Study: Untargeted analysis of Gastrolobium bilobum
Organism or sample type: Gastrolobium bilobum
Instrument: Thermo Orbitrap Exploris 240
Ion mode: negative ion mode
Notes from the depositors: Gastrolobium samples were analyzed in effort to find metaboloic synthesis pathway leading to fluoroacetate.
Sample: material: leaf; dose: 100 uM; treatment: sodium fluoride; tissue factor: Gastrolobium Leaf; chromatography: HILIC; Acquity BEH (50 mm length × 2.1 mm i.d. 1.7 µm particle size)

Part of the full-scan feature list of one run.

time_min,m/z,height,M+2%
2.02,327.130,4.9e5,-
2.02,446.188,3.3e5,-
2.02,258.979,3.1e5,-
2.02,390.125,2.5e5,-
2.02,310.078,1.7e5,-
2.02,302.047,1.5e5,-
2.02,363.106,1.5e5,-
2.02,173.009,1.4e5,-
2.02,254.016,1.2e5,-
2.02,150.049,7.7e4,-
2.02,111.009,7.6e4,-
2.02,431.140,6.0e4,-
2.02,365.103,5.6e4,-
2.03,259.091,6.4e5,-
2.03,254.026,4.6e5,-
2.03,322.013,2.2e5,-
2.03,304.034,1.9e5,-
2.03,233.929,1.8e5,-
2.03,210.070,1.5e5,-
2.03,292.067,9.3e4,-
2.03,217.976,8.1e4,-
2.03,290.086,7.5e4,-
2.03,188.942,7.3e4,-
2.03,337.034,6.1e4,-
2.03,164.065,5.4e4,-
2.03,291.936,5.3e4,-
2.03,390.001,1.2e5,-
2.03,119.054,8.8e4,-
2.03,372.022,7.4e4,-
2.03,215.949,6.1e4,-
2.03,332.096,8.9e4,-
2.03,394.954,5.3e4,-
2.03,269.088,3.2e5,-
2.03,371.120,1.4e5,-
2.04,234.023,1.0e5,-
2.04,357.104,8.4e4,-
2.04,305.065,7.1e4,-
2.04,182.057,6.8e4,-
2.04,326.903,1.7e5,-
2.04,217.083,3.0e5,-
2.04,239.065,9.6e4,-
2.04,271.068,8.5e4,-
2.04,307.052,6.2e4,-
2.04,366.022,1.1e5,-
2.04,412.028,5.6e4,-
2.05,344.040,5.0e5,-
2.05,146.966,3.0e5,-
2.05,197.963,1.7e5,-
2.05,394.891,1.9e5,-
2.05,68.996,9.8e4,-
2.05,174.956,7.7e4,-
2.05,277.037,6.2e4,-
2.05,180.900,5.4e4,-
2.05,66.010,1.0e5,-
2.05,367.907,3.0e5,-
2.05,225.062,1.4e5,-
2.05,215.033,6.2e4,-
2.06,462.878,5.5e4,-
2.06,93.008,5.0e5,-
2.06,349.867,5.2e4,-
2.06,68.996,1.1e5,-
2.06,182.978,7.1e4,-
2.06,321.083,6.3e4,-
2.07,320.092,5.8e5,-
2.07,299.919,5.0e5,-
2.07,342.074,1.9e5,-
2.07,410.061,7.1e4,-
2.07,431.141,1.5e5,-
2.07,305.012,1.4e5,-
2.07,160.062,8.4e4,-
2.07,445.073,7.4e4,-
2.07,249.942,5.7e4,-
2.07,491.162,5.5e5,-
2.07,505.099,2.8e5,-
2.07,551.183,2.5e5,-
2.07,521.172,2.1e5,-
2.07,550.025,1.5e5,-
2.07,458.111,1.3e5,-
2.07,642.035,1.2e5,-
2.07,50.567,1.2e5,-
2.07,447.135,1.1e5,-
2.07,591.076,7.6e4,-
2.07,460.168,6.1e4,-
2.08,390.124,4.1e5,14
2.08,507.157,2.8e5,-
2.08,407.115,1.5e5,-
2.08,400.092,1.4e5,-
2.08,477.146,1.4e5,-
2.08,536.182,1.1e5,-
2.08,441.034,9.9e4,-
2.08,482.037,8.6e4,-
2.08,59.242,6.9e4,-
2.08,683.225,6.0e4,-
2.08,523.089,2.2e5,-
2.08,509.021,7.8e4,-
2.08,471.076,7.1e4,-
2.08,519.114,5.3e4,-
2.08,469.117,4.5e5,-
2.08,355.125,2.3e5,-
2.08,472.092,5.9e4,-
